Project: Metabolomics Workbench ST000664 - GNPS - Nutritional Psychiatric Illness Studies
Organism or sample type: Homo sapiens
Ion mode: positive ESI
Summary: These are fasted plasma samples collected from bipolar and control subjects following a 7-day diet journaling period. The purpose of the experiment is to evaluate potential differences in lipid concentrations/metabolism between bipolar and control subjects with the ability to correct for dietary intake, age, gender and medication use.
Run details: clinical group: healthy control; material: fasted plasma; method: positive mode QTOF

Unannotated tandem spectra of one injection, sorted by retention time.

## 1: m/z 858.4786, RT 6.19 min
masses: [858.4830, 184.0732, 573.3076, 707.3787, 427.2523, 841.4443, 543.3612, 185.0754, 800.5950, 707.4108]
heights: [100, 90, 55, 50, 38, 20, 17, 17, 14, 14]

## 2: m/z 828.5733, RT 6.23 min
masses: [769.4781, 645.4850, 770.5693, 623.5016, 184.0728, 825.8903, 146.9812, 806.5699, 807.5736]
heights: [100, 85, 16, 10, 4, 4, 3, 3, 3]

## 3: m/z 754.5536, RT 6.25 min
masses: [695.4636, 571.4695, 549.4872, 184.0737, 146.9813, 599.5005]
heights: [100, 82, 24, 18, 13, 4]

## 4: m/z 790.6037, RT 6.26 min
masses: [732.5543, 184.0741, 649.5197, 369.3530, 756.5547]
heights: [100, 19, 5, 3, 2]

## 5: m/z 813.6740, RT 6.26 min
masses: [628.5375, 806.5666, 184.0732, 627.5332, 342.3102, 755.5961, 807.5765, 341.3026, 496.3416, 550.3253]
heights: [100, 51, 28, 15, 9, 8, 8, 6, 6, 4]

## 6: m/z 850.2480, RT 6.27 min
masses: [850.2512, 355.0718, 445.1192, 371.1007, 429.0861, 341.0170, 815.2373, 815.2033, 281.0478, 806.5531]
heights: [100, 53, 27, 27, 20, 15, 13, 12, 10, 10]

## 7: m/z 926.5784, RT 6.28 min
masses: [732.5532, 926.5845, 184.0732]
heights: [100, 26, 10]

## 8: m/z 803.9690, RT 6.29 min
masses: [783.5735, 782.5679, 184.0733, 784.5781, 185.0768, 621.4862, 745.4829]
heights: [100, 91, 57, 34, 6, 5, 4]

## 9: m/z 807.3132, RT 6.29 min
masses: [184.0728, 185.0759, 804.9812, 124.9998, 86.0972]
heights: [100, 31, 12, 7, 3]

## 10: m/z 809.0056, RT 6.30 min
masses: [184.0732, 185.0760, 186.0772, 124.9995, 805.9807]
heights: [100, 19, 7, 4, 2]

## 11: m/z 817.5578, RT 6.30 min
masses: [759.5723, 184.0738, 806.5701, 758.5709, 783.5721, 784.5743, 782.5656, 185.0745, 808.5688, 809.5911]
heights: [100, 20, 8, 8, 6, 5, 3, 2, 2, 2]

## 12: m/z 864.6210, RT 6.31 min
masses: [806.5685, 864.6212, 184.0728]
heights: [100, 15, 11]

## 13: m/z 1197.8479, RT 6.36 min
masses: [782.5720, 806.5659, 832.5840, 780.5421, 758.5646, 184.0715, 759.5720, 854.5491, 781.5568, 829.5627]
heights: [100, 80, 76, 59, 58, 54, 46, 39, 34, 33]

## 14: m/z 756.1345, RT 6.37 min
masses: [184.0730, 732.5385, 185.0744, 124.9988, 753.5687]
heights: [100, 4, 4, 3, 3]

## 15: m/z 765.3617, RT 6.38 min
masses: [624.5060, 580.5351, 623.5016, 579.5297, 184.0726]
heights: [100, 14, 10, 3, 2]

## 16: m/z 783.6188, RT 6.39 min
masses: [184.0728, 185.0757, 781.0547, 124.9995, 86.0972, 497.3418, 496.3402]
heights: [100, 41, 13, 7, 3, 3, 2]

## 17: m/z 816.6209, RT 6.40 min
masses: [758.5688, 184.0734, 816.6226]
heights: [100, 14, 14]

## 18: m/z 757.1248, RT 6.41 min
masses: [184.0735, 185.0728, 733.5830, 754.5292, 754.1106, 186.0765, 125.0014, 755.5239, 732.5398]
heights: [100, 12, 9, 5, 4, 4, 4, 3, 2]

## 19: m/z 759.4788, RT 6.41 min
masses: [184.0729, 185.0754, 757.1362, 124.9999, 184.9630, 497.3417, 86.0976, 184.8500, 496.3398, 576.5041]
heights: [100, 34, 19, 10, 6, 5, 4, 4, 3, 3]

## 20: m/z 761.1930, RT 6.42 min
masses: [184.0734, 185.0765, 186.0777, 124.9995, 759.5715, 86.0968]
heights: [100, 35, 18, 4, 2, 2]

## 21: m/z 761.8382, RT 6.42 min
masses: [184.0734, 185.0764, 186.0778, 759.1315, 187.0803, 124.9995]
heights: [100, 47, 36, 6, 5, 3]

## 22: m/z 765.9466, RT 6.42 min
masses: [624.5040, 580.5349, 184.0727, 625.5115, 758.5627, 623.5002, 579.5320, 623.5356, 581.5421]
heights: [100, 38, 24, 19, 6, 6, 5, 3, 2]

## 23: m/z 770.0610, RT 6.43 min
masses: [758.5678, 759.5699, 184.0732, 580.5360, 721.4772, 722.4774, 770.0567, 597.4824, 598.4897, 760.5714]
heights: [100, 83, 40, 33, 15, 13, 13, 11, 9, 8]

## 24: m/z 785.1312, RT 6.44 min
masses: [184.0732, 185.0757, 186.0776, 124.9992]
heights: [100, 14, 4, 4]

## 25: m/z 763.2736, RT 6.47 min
masses: [184.0731, 186.0761, 185.0757, 187.0800, 720.4711, 622.5014, 188.0849, 124.9986, 760.5748, 759.5848]
heights: [100, 60, 56, 16, 8, 7, 6, 5, 5, 4]

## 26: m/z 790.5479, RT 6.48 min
masses: [790.5523, 649.5186, 605.5496, 184.0729, 782.5689]
heights: [100, 71, 44, 9, 2]

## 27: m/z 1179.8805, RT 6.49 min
masses: [758.5688, 759.5718, 784.5816, 808.5825, 782.5676, 809.5883, 783.5703, 785.5827, 184.0726, 760.5741]
heights: [100, 47, 40, 40, 27, 20, 16, 15, 10, 4]

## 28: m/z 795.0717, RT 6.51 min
masses: [784.5812, 184.0730, 786.5928, 785.5884, 787.5861, 780.5476, 781.5522, 758.5688, 759.5791, 579.5338]
heights: [100, 94, 77, 67, 45, 40, 32, 27, 26, 25]

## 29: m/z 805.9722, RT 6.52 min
masses: [785.5866, 184.0730, 784.5820, 786.5923, 747.4858, 747.5719, 623.5003, 759.5704, 758.5634, 185.0765]
heights: [100, 92, 88, 22, 12, 10, 10, 8, 7, 6]

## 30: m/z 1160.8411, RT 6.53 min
masses: [758.5645, 780.5479, 1160.8246, 782.5649, 784.5825, 781.5562, 746.5658, 759.5653, 783.5608, 804.5424]
heights: [100, 67, 58, 38, 37, 34, 30, 25, 22, 21]

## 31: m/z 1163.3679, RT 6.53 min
masses: [784.5820, 758.5664, 759.5692, 785.5848, 184.0725, 782.5638, 783.5684, 808.5812, 809.5863, 760.5728]
heights: [100, 64, 21, 15, 10, 8, 8, 6, 5, 4]

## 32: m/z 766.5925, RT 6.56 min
masses: [625.5169, 339.2892, 758.5670, 184.0727]
heights: [100, 10, 7, 4]

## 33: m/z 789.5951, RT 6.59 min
masses: [789.6010, 184.0729, 731.6027, 186.0768, 185.0757, 785.5940, 786.5906, 604.5342, 758.5589, 784.5817]
heights: [100, 12, 11, 4, 4, 3, 2, 2, 2, 2]

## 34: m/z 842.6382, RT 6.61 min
masses: [784.5833, 842.6362, 184.0732]
heights: [100, 13, 12]

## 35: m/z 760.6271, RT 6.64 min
masses: [184.0733, 185.0764, 186.0779, 758.1332, 124.9994]
heights: [100, 36, 15, 6, 3]

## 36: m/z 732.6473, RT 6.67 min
masses: [184.0732, 185.0763, 714.5965, 730.2587, 125.0001, 86.0976]
heights: [100, 33, 9, 5, 4, 2]

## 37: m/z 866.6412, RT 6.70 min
masses: [808.5826, 866.6340, 184.0733]
heights: [100, 19, 10]

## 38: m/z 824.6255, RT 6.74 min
masses: [766.5731, 184.0726]
heights: [100, 17]

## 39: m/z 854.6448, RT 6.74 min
masses: [796.5834, 854.6339, 184.0732]
heights: [100, 25, 11]

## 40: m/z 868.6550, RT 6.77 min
masses: [810.5998, 868.6514, 184.0728]
heights: [100, 18, 10]

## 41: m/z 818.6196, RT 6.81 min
masses: [760.5838, 818.6104, 184.0734]
heights: [100, 52, 19]

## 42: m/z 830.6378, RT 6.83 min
masses: [772.5820, 830.6417, 184.0727, 771.4883, 647.5070]
heights: [100, 38, 18, 4, 3]

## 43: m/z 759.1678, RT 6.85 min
masses: [184.0730, 185.0761, 124.9990]
heights: [100, 12, 3]

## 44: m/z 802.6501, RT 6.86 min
masses: [744.5886, 184.0732, 760.5950, 760.5672]
heights: [100, 21, 2, 2]

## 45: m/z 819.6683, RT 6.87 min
masses: [761.5873, 184.0730, 760.5836, 185.0760]
heights: [100, 16, 9, 2]

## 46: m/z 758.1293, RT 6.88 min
masses: [184.0732, 185.0764, 125.0002]
heights: [100, 3, 2]

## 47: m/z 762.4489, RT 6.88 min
masses: [184.0728, 185.0762, 186.0777, 760.1417, 125.0001, 86.0974]
heights: [100, 51, 24, 9, 5, 2]

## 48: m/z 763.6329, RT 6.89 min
masses: [184.0734, 185.0764, 186.0784, 761.1448, 187.0804, 124.9993]
heights: [100, 44, 35, 6, 5, 3]

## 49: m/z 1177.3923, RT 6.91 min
masses: [760.5844, 834.6020, 761.5900, 184.0729, 835.6051, 762.5908, 782.5610, 798.6008]
heights: [100, 50, 14, 8, 5, 3, 3, 3]

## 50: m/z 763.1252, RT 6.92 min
masses: [184.0733, 185.0761, 186.0773, 124.9997]
heights: [100, 31, 17, 4]

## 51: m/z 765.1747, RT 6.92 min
masses: [184.0733, 580.5297, 186.0762, 185.0786, 760.5842, 187.0797, 752.5371, 624.5311, 579.5480, 705.4819]
heights: [100, 86, 42, 41, 23, 19, 18, 15, 14, 14]

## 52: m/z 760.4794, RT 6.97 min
masses: [184.0728, 758.1466, 125.0000, 184.9624, 496.3390, 86.0976, 504.3426, 184.8497, 185.0706, 185.1675]
heights: [100, 21, 10, 8, 8, 4, 3, 3, 3, 3]

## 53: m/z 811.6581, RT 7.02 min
masses: [184.0734, 185.0764, 808.9968, 125.0005, 525.3743, 86.0977, 524.3704]
heights: [100, 42, 18, 7, 3, 3, 3]

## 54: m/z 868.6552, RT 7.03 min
masses: [810.5994, 868.6508, 184.0732]
heights: [100, 16, 11]

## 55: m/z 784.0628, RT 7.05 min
masses: [184.0730, 762.5914, 761.5894, 760.5843, 185.0760, 763.5980, 603.5385, 782.5612]
heights: [100, 7, 6, 6, 4, 4, 3, 2]

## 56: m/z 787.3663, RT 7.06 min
masses: [184.0730, 185.0757, 785.0786, 125.0000, 184.9627, 86.0978, 525.3732, 524.3699, 787.3734, 604.5353]
heights: [100, 32, 16, 9, 4, 4, 3, 3, 3, 2]

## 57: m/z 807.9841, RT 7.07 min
masses: [787.6050, 786.6008, 184.0736, 788.6025, 749.5131, 625.5149, 185.0759]
heights: [100, 100, 47, 28, 7, 6, 4]

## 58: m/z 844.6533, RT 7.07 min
masses: [786.6000, 844.6526, 184.0736]
heights: [100, 14, 12]

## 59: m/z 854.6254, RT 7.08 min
masses: [854.6234, 796.6174, 184.0728, 786.6011, 795.6058]
heights: [100, 26, 14, 2, 1]

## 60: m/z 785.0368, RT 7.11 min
masses: [184.0728, 782.5655, 760.5856, 761.5862, 185.0758, 125.0002]
heights: [100, 14, 12, 10, 6, 3]

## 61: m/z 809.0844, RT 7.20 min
masses: [749.5039, 625.5134, 184.0729, 750.5096, 787.6002, 786.5977, 626.5222, 788.6033, 603.5373, 146.9808]
heights: [100, 84, 81, 51, 45, 39, 36, 28, 23, 13]

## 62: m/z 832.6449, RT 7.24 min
masses: [774.6014, 649.5152, 773.5105, 184.0735]
heights: [100, 19, 19, 13]

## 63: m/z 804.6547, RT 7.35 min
masses: [746.6055, 804.6551, 184.0733, 663.5696]
heights: [100, 22, 15, 3]

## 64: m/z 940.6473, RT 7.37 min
masses: [746.6036, 940.6332, 184.0726]
heights: [100, 26, 11]

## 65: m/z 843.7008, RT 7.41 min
masses: [785.6522, 184.0733, 843.6964, 785.5800]
heights: [100, 20, 19, 3]

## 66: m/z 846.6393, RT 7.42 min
masses: [788.6147, 846.6453, 184.0731]
heights: [100, 51, 17]

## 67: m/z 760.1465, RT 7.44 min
masses: [184.0739, 185.0758, 125.0003]
heights: [100, 6, 3]

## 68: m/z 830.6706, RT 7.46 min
masses: [772.6179, 830.6603, 184.0733]
heights: [100, 34, 15]

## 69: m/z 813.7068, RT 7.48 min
masses: [184.0746, 185.0776, 186.0781, 795.6627, 811.0690, 125.0017]
heights: [100, 32, 10, 5, 4, 2]

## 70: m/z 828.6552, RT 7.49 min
masses: [770.6031, 828.6522, 184.0742]
heights: [100, 30, 14]

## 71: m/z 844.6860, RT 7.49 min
masses: [786.6045, 184.0745, 785.6469, 785.5438]
heights: [100, 13, 2, 2]

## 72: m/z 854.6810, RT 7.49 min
masses: [796.6213, 854.6725, 184.0747]
heights: [100, 13, 11]

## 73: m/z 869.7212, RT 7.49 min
masses: [811.6667, 184.0742, 869.7233]
heights: [100, 16, 15]

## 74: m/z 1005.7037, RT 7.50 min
masses: [811.6655, 1005.6925, 184.0741, 811.5910, 810.5963]
heights: [100, 22, 11, 6, 2]

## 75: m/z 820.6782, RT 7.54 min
masses: [762.6012, 184.0742]
heights: [100, 15]

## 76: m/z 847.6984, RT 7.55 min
masses: [789.6182, 184.0739, 788.6154]
heights: [100, 10, 9]

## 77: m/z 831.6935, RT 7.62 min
masses: [831.6935, 773.6461, 184.0732, 772.6251]
heights: [100, 42, 28, 1]

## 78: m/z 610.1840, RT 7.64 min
masses: [610.1832, 355.0701, 575.5014, 313.2751, 337.2737, 221.0841, 281.0505, 266.9987, 400.9853, 311.2577]
heights: [100, 54, 25, 10, 10, 9, 9, 8, 6, 5]

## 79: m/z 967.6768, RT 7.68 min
masses: [773.6486, 967.6777, 184.0735, 772.6234]
heights: [100, 27, 15, 3]

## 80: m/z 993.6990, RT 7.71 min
masses: [799.6674, 993.6921, 184.0736, 798.6367, 664.4554]
heights: [100, 25, 13, 2, 2]

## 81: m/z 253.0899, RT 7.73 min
masses: [195.0360, 116.9678, 59.0624, 253.0901, 134.9785, 114.9539, 152.9884, 88.9375]
heights: [100, 68, 42, 13, 6, 2, 2, 2]

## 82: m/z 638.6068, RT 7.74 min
masses: [638.6033, 603.5253, 339.2846, 340.2917, 338.2763, 621.5345, 341.2968, 311.2944, 337.2742, 283.2636]
heights: [100, 57, 24, 20, 19, 16, 14, 11, 10, 10]

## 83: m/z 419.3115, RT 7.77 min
masses: [419.3110, 410.3060, 314.9836, 262.2520, 162.9474, 149.0208, 127.1468, 222.0233, 180.9583, 354.3678]
heights: [100, 19, 13, 10, 8, 7, 4, 4, 4, 3]

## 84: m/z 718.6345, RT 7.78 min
masses: [718.6319, 100.1126, 184.0746, 577.5359, 319.1951, 660.6480, 641.5245, 603.5241, 83.0871, 658.4805]
heights: [100, 28, 26, 9, 6, 4, 4, 4, 3, 3]

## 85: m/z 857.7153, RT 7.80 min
masses: [799.6660, 857.7068, 184.0730, 195.0361]
heights: [100, 19, 16, 6]

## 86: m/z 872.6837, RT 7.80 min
masses: [814.6341, 184.0732]
heights: [100, 12]

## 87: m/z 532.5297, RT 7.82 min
masses: [532.5281, 151.0965, 435.3647, 333.2940, 89.0611, 347.3253, 133.0869, 195.0350, 472.9639, 319.2816]
heights: [100, 52, 11, 9, 6, 5, 5, 5, 4, 3]

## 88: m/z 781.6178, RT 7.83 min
masses: [390.3085, 389.3042, 640.5742, 392.2924, 393.2943, 598.5035, 722.5555, 184.0749, 722.5279, 598.5678]
heights: [100, 94, 69, 47, 46, 20, 17, 17, 16, 14]

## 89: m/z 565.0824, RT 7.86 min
masses: [371.0560, 195.0371, 565.0869, 329.0087, 252.9557, 310.9994, 268.9550, 116.9687]
heights: [100, 19, 17, 14, 7, 6, 4, 4]

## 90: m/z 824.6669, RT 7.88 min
masses: [813.6812, 184.0731, 776.5862, 652.5999, 814.6881, 766.5803, 822.0137, 765.5845, 765.5150]
heights: [100, 79, 38, 16, 5, 5, 3, 2, 2]

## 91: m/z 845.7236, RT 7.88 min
masses: [787.6660, 184.0731, 845.7186]
heights: [100, 19, 15]

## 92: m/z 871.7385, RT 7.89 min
masses: [813.6826, 184.0732, 871.7366]
heights: [100, 17, 14]

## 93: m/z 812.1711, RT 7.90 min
masses: [184.0730, 810.6542, 809.6491, 787.6691, 788.6689, 812.1688, 750.5816, 776.6026, 626.5801, 777.5885]
heights: [100, 81, 80, 64, 48, 23, 21, 18, 18, 13]

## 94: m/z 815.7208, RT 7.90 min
masses: [184.0735, 185.0766, 186.0778, 797.6819, 813.0696, 124.9998]
heights: [100, 34, 12, 8, 4, 3]

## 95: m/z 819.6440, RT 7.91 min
masses: [819.6534, 761.5887, 184.0727, 760.6105, 790.1100, 612.6049, 630.6189, 185.0762, 586.5908, 636.6191]
heights: [100, 43, 11, 7, 4, 2, 2, 2, 2, 1]

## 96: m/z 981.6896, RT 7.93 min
masses: [787.6682, 981.6943, 184.0729]
heights: [100, 25, 15]

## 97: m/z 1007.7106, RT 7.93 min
masses: [813.6849, 1007.7105, 184.0734]
heights: [100, 22, 12]

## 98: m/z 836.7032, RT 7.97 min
masses: [777.5967, 653.6035, 776.5936, 652.6003, 833.9856]
heights: [100, 51, 10, 8, 3]

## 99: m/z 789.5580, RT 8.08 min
masses: [184.0731, 195.0354, 185.0763, 789.5580, 186.0776, 771.6629, 787.1487]
heights: [100, 35, 9, 6, 3, 2, 2]

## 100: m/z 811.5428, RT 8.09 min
masses: [617.5098, 184.0732, 793.6700, 752.5918, 217.0181, 631.6221, 628.5984, 787.6697, 809.6472, 613.6068]
heights: [100, 63, 58, 55, 38, 22, 18, 8, 7, 6]
